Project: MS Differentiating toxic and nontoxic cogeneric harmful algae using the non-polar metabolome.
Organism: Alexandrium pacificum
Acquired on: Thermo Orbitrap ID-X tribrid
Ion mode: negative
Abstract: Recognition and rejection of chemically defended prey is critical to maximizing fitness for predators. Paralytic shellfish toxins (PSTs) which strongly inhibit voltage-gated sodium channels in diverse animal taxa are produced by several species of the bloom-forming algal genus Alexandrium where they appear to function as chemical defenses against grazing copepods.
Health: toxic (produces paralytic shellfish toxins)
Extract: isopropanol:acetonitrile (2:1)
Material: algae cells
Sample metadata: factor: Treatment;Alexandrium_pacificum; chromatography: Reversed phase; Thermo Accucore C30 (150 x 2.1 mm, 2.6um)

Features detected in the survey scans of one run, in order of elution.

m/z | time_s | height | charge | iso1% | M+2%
791.616 | 367 | 3.9e5 | 1 | 48 | -
654.500 | 367 | 1.9e5 | - | - | -
819.672 | 367 | 1.3e5 | 1 | 78 | -
173.435 | 367 | 1.2e5 | - | - | -
823.646 | 367 | 1.1e5 | 1 | 72 | -
723.483 | 368 | 2.5e5 | 1 | 37 | -
670.562 | 368 | 2.3e5 | 1 | 34 | -
566.551 | 368 | 2.0e5 | 1 | 46 | -
634.622 | 368 | 1.4e5 | - | - | -
762.548 | 368 | 1.1e5 | - | - | -
415.001 | 368 | 1.0e5 | - | - | -
335.013 | 368 | 1.0e5 | - | - | -
629.547 | 368 | 3.6e5 | 1 | 33 | -
1180.117 | 368 | 2.5e5 | 1 | 66 | 36
638.553 | 368 | 2.5e5 | 1 | 55 | 47
847.631 | 368 | 1.2e5 | 1 | 62 | -
566.551 | 369 | 2.0e5 | 1 | 47 | -
966.567 | 369 | 1.1e5 | - | - | -
898.579 | 369 | 2.2e5 | 1 | 54 | -
1011.670 | 370 | 1.6e5 | - | - | -
886.579 | 370 | 1.3e5 | 1 | 56 | -
745.610 | 370 | 1.0e5 | - | - | -
1431.879 | 370 | 1.2e5 | 1 | 109 | 63
1576.131 | 371 | 4.4e5 | 1 | 114 | 78
1001.542 | 371 | 1.1e5 | 1 | 98 | -
810.556 | 372 | 4.7e5 | 1 | 66 | 13
599.528 | 372 | 4.1e5 | 1 | 37 | 32
1334.750 | 372 | 3.1e5 | 1 | 75 | 22
1978.144 | 372 | 2.1e5 | 1 | 168 | -
626.547 | 372 | 1.8e5 | 1 | 39 | -
775.515 | 372 | 1.8e5 | 1 | 38 | -
686.549 | 372 | 1.6e5 | 1 | 61 | -
1125.549 | 372 | 1.2e5 | 1 | 101 | -
1356.732 | 372 | 1.1e5 | 1 | 66 | -
690.568 | 372 | 9.8e4 | - | - | -
1418.747 | 372 | 9.7e4 | 1 | 92 | -
764.566 | 372 | 5.7e5 | 1 | 47 | 10
1079.559 | 372 | 5.0e5 | 1 | 75 | 32
707.527 | 372 | 3.8e5 | 1 | 44 | -
1396.766 | 372 | 2.6e5 | 1 | 80 | 30
707.546 | 373 | 1.3e5 | 1 | 51 | -
1057.613 | 373 | 1.0e5 | - | - | -
451.039 | 374 | 1.1e5 | - | - | -
1326.326 | 374 | 1.1e5 | - | - | -
173.436 | 374 | 1.0e5 | - | - | -
1321.329 | 375 | 3.3e5 | 1 | 115 | 105
935.518 | 375 | 2.3e5 | 1 | 75 | 26
959.699 | 375 | 1.5e5 | 1 | 64 | -
881.508 | 375 | 1.3e5 | 1 | 68 | -
1047.682 | 376 | 1.2e5 | 1 | 75 | -
695.547 | 376 | 1.1e5 | - | - | -
715.646 | 376 | 1.0e5 | 1 | 74 | -
996.676 | 377 | 3.2e5 | 1 | 58 | 26
828.657 | 377 | 1.4e5 | 1 | 73 | -
226.995 | 377 | 1.1e5 | - | - | -
401.005 | 377 | 1.0e5 | - | - | -
692.340 | 377 | 2.4e5 | 1 | 33 | -
825.662 | 377 | 1.2e5 | 1 | 57 | -
771.615 | 378 | 2.8e5 | 1 | 59 | 26
721.562 | 378 | 1.3e5 | 1 | 46 | -
992.487 | 379 | 4.5e5 | 1 | 44 | -
1656.030 | 379 | 3.9e5 | 1 | 118 | 84
1101.468 | 379 | 2.5e5 | 1 | 87 | 45
783.559 | 379 | 1.5e5 | 1 | 45 | -
980.462 | 379 | 1.4e5 | 1 | 37 | -
1946.977 | 379 | 1.0e5 | 1 | 127 | -
977.462 | 379 | 2.2e5 | 1 | 72 | 49
825.531 | 380 | 5.3e5 | 1 | 49 | 18
791.616 | 380 | 2.6e5 | 1 | 50 | -
824.535 | 380 | 1.6e5 | - | - | -
703.507 | 380 | 1.4e5 | - | - | -
801.625 | 380 | 1.1e5 | - | - | -
715.533 | 380 | 1.1e5 | - | - | -
945.704 | 380 | 1.1e5 | - | - | -
1033.723 | 380 | 9.7e4 | 1 | 65 | -
756.547 | 380 | 4.8e5 | - | - | -
827.514 | 380 | 2.0e5 | 1 | 54 | -
993.704 | 380 | 1.6e5 | - | - | -
797.630 | 380 | 1.4e5 | - | - | -
713.536 | 380 | 1.3e5 | - | - | -
1037.731 | 380 | 1.0e5 | 1 | 54 | -
509.459 | 381 | 1.7e5 | 1 | 37 | -
1480.986 | 381 | 1.2e5 | - | - | -
819.672 | 382 | 1.4e5 | - | - | -
731.528 | 382 | 2.2e5 | - | - | -
813.598 | 382 | 1.9e5 | 1 | 65 | -
1147.746 | 383 | 3.3e5 | 1 | 73 | 40
818.592 | 383 | 2.8e5 | 1 | 52 | -
1281.831 | 383 | 5.9e5 | 1 | 72 | 28
851.641 | 383 | 2.0e5 | 1 | 64 | -
1017.773 | 383 | 9.7e4 | 1 | 70 | -
729.661 | 384 | 1.1e5 | 1 | 54 | -
1034.440 | 384 | 3.0e5 | 1 | 31 | -
405.017 | 384 | 1.5e5 | - | - | -
931.500 | 384 | 1.3e5 | 1 | 75 | -
1141.685 | 385 | 2.1e5 | 1 | 84 | -
1071.715 | 385 | 1.4e5 | 1 | 99 | -
1079.558 | 385 | 1.4e5 | 1 | 89 | -
1114.815 | 385 | 1.3e5 | - | - | -
987.670 | 385 | 1.0e5 | 1 | 93 | -
1348.766 | 385 | 1.0e5 | 1 | 94 | -
773.630 | 385 | 5.7e5 | 1 | 52 | -
170.833 | 385 | 2.0e5 | - | - | -
1254.793 | 385 | 1.5e5 | 1 | 56 | -
168.836 | 385 | 1.2e5 | - | - | -
1094.801 | 385 | 1.2e5 | 1 | 67 | -
1014.572 | 386 | 5.7e5 | 1 | 38 | -
815.626 | 386 | 3.6e5 | 1 | 55 | -
172.830 | 386 | 1.1e5 | - | - | -
1031.440 | 387 | 3.9e5 | 1 | 68 | 100
843.672 | 387 | 1.3e5 | - | - | -
1025.587 | 387 | 1.2e5 | 1 | 103 | -
294.179 | 387 | 1.0e5 | - | - | -
1210.005 | 387 | 5.7e5 | 1 | 75 | 31
725.499 | 387 | 4.5e5 | 1 | 42 | -
859.667 | 387 | 4.4e5 | 1 | 59 | -
799.646 | 387 | 3.5e5 | - | - | -
1407.879 | 387 | 2.8e5 | 1 | 82 | 50
1236.004 | 387 | 1.9e5 | 1 | 93 | -
947.662 | 387 | 1.3e5 | 1 | 63 | -
1336.766 | 387 | 1.1e5 | - | - | -
567.499 | 387 | 9.8e4 | - | - | -
901.693 | 388 | 4.8e5 | 1 | 63 | 19
613.504 | 388 | 3.8e5 | 1 | 46 | -
719.532 | 388 | 3.6e5 | 1 | 50 | -
1047.715 | 388 | 2.6e5 | 1 | 65 | 72
877.684 | 388 | 2.0e5 | - | - | -
823.646 | 388 | 1.8e5 | 1 | 57 | -
943.688 | 388 | 1.7e5 | 1 | 63 | -
173.435 | 388 | 1.3e5 | - | - | -
1307.847 | 388 | 1.3e5 | 1 | 97 | -
867.672 | 388 | 1.3e5 | - | - | -
724.503 | 388 | 1.3e5 | - | - | -
1043.720 | 388 | 1.0e5 | - | - | -
761.703 | 388 | 1.0e5 | 1 | 59 | -
987.715 | 388 | 9.8e4 | - | - | -
1455.912 | 388 | 5.5e5 | 1 | 86 | 42
1236.021 | 388 | 3.5e5 | 1 | 70 | 33
1262.019 | 388 | 2.3e5 | 1 | 82 | 34
973.666 | 388 | 2.1e5 | 1 | 71 | -
849.662 | 388 | 1.7e5 | - | - | -
715.588 | 388 | 1.2e5 | - | - | -
750.518 | 388 | 1.0e5 | - | - | -
1208.028 | 388 | 1.0e5 | 1 | 94 | -
1235.024 | 388 | 9.9e4 | - | - | -
248.961 | 389 | 4.4e5 | - | - | -
293.176 | 389 | 4.2e5 | - | - | -
945.704 | 389 | 2.4e5 | 1 | 56 | -
543.504 | 389 | 1.7e5 | 1 | 43 | 34
1003.713 | 389 | 1.5e5 | 1 | 74 | -
765.589 | 389 | 1.4e5 | - | - | -
629.491 | 389 | 1.4e5 | 1 | 60 | -
481.463 | 389 | 1.2e5 | - | - | -
1027.665 | 389 | 1.2e5 | 1 | 77 | -
467.448 | 389 | 1.2e5 | - | - | -
745.708 | 389 | 1.2e5 | - | - | -
1101.727 | 389 | 9.8e4 | - | - | -
751.515 | 389 | 3.7e5 | 1 | 39 | -
869.688 | 389 | 3.6e5 | 1 | 66 | 18
1234.043 | 389 | 2.0e5 | 1 | 68 | -
551.542 | 389 | 1.2e5 | - | - | -
801.661 | 390 | 5.2e5 | - | - | -
743.677 | 390 | 3.9e5 | 1 | 51 | -
1262.037 | 390 | 3.1e5 | 1 | 99 | 43
755.539 | 390 | 2.8e5 | 1 | 68 | 34
745.599 | 390 | 2.6e5 | 1 | 48 | -
949.678 | 390 | 2.5e5 | 1 | 73 | -
973.678 | 390 | 1.7e5 | 1 | 74 | 69
647.634 | 390 | 1.1e5 | - | - | -
1381.863 | 390 | 9.9e4 | 1 | 70 | -
1149.729 | 390 | 9.7e4 | 1 | 66 | -
1288.036 | 390 | 3.3e5 | 1 | 70 | 32
705.677 | 390 | 3.0e5 | 1 | 55 | -
825.641 | 390 | 2.6e5 | 1 | 79 | -
919.688 | 390 | 2.5e5 | 1 | 57 | -
1062.065 | 390 | 2.2e5 | - | - | -
779.616 | 390 | 2.1e5 | 1 | 46 | -
723.578 | 390 | 2.0e5 | 1 | 51 | -
174.956 | 390 | 1.7e5 | - | - | -
895.704 | 390 | 1.5e5 | 1 | 54 | -
1274.101 | 390 | 1.4e5 | 1 | 91 | 48
715.573 | 390 | 1.2e5 | 1 | 58 | -
951.709 | 391 | 4.8e5 | 1 | 68 | 22
791.583 | 391 | 3.8e5 | 1 | 48 | -
987.490 | 391 | 3.4e5 | - | - | -
825.662 | 391 | 3.0e5 | - | - | -
800.649 | 391 | 1.8e5 | - | - | -
808.578 | 391 | 1.8e5 | - | - | -
969.704 | 391 | 1.6e5 | 1 | 52 | -
665.536 | 391 | 1.4e5 | - | - | -
1077.756 | 391 | 1.4e5 | 1 | 62 | -
929.651 | 391 | 1.2e5 | - | - | -
955.725 | 391 | 1.2e5 | 1 | 88 | -
721.599 | 391 | 1.1e5 | - | - | -
1030.744 | 391 | 1.1e5 | - | - | -
903.636 | 391 | 1.0e5 | - | - | -
1011.671 | 391 | 1.0e5 | - | - | -
351.008 | 391 | 9.8e4 | - | - | -
709.543 | 391 | 5.0e5 | 1 | 46 | -
802.665 | 391 | 4.0e5 | 1 | 36 | -
